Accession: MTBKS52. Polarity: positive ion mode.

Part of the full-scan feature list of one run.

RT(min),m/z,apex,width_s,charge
17.77,624.630,8.9e1,13,-
17.77,596.597,8.9e1,5,-
17.77,540.541,8.9e1,25,-
17.77,576.539,8.1e1,10,1
17.78,552.534,9.8e1,4,1
17.79,660.634,8.1e1,13,-
17.79,664.649,6.9e1,3,-
17.80,144.979,3.8e2,14,-
17.80,146.979,1.9e2,8,-
17.80,103.955,1.4e2,9,-
17.81,453.777,6.2e2,2,-
17.81,486.814,4.2e2,3,1
17.81,449.785,3.5e2,3,-
17.81,491.804,1.9e2,2,-
17.81,527.840,1.6e2,3,-
17.82,149.950,4.1e2,2,-
17.82,151.949,2.6e2,2,-
17.82,153.950,2.1e2,3,-
17.82,223.989,1.5e2,4,-
17.82,115.964,1.4e2,3,-
17.82,102.505,9.5e1,3,-
17.82,109.963,8.0e1,2,-
17.83,490.814,1.5e2,3,-
17.83,270.884,1.4e2,4,-
17.83,421.789,1.2e2,3,-
17.83,300.888,1.0e2,4,-
17.83,137.967,7.2e1,4,-
17.83,303.880,1.6e2,5,-
17.83,262.857,8.1e1,4,-
17.83,142.963,7.9e1,10,-
17.84,128.950,2.3e2,14,-
17.84,169.976,8.2e1,3,-
17.88,158.956,4.8e2,4,-
17.88,241.882,3.5e2,6,-
17.88,131.929,1.7e2,3,-
17.88,133.928,7.0e1,2,-
17.90,275.884,1.6e2,4,-
17.90,201.973,7.6e1,6,-
17.92,111.979,1.2e2,8,-
17.92,112.957,8.2e1,17,-
17.92,159.965,7.7e1,26,-
17.93,141.954,6.2e2,54,-
17.93,130.964,2.7e2,20,-
17.93,258.881,1.8e2,5,-
17.93,154.987,1.7e2,17,-
17.93,171.992,8.0e1,10,-
17.94,110.016,2.2e2,16,-
17.95,147.967,8.2e1,12,-
17.96,414.740,7.2e1,7,-
17.99,111.973,9.6e1,12,-
17.99,114.965,7.4e1,27,-
18.00,193.917,1.3e2,6,-
18.06,113.959,6.0e2,28,-
18.06,258.881,1.2e2,8,-
18.08,193.920,9.5e1,7,-
18.11,246.861,9.7e1,10,-
18.13,193.918,8.0e1,10,-
18.15,246.863,9.4e1,7,1
18.18,258.885,8.9e1,6,-
18.95,158.959,8.7e1,39,-
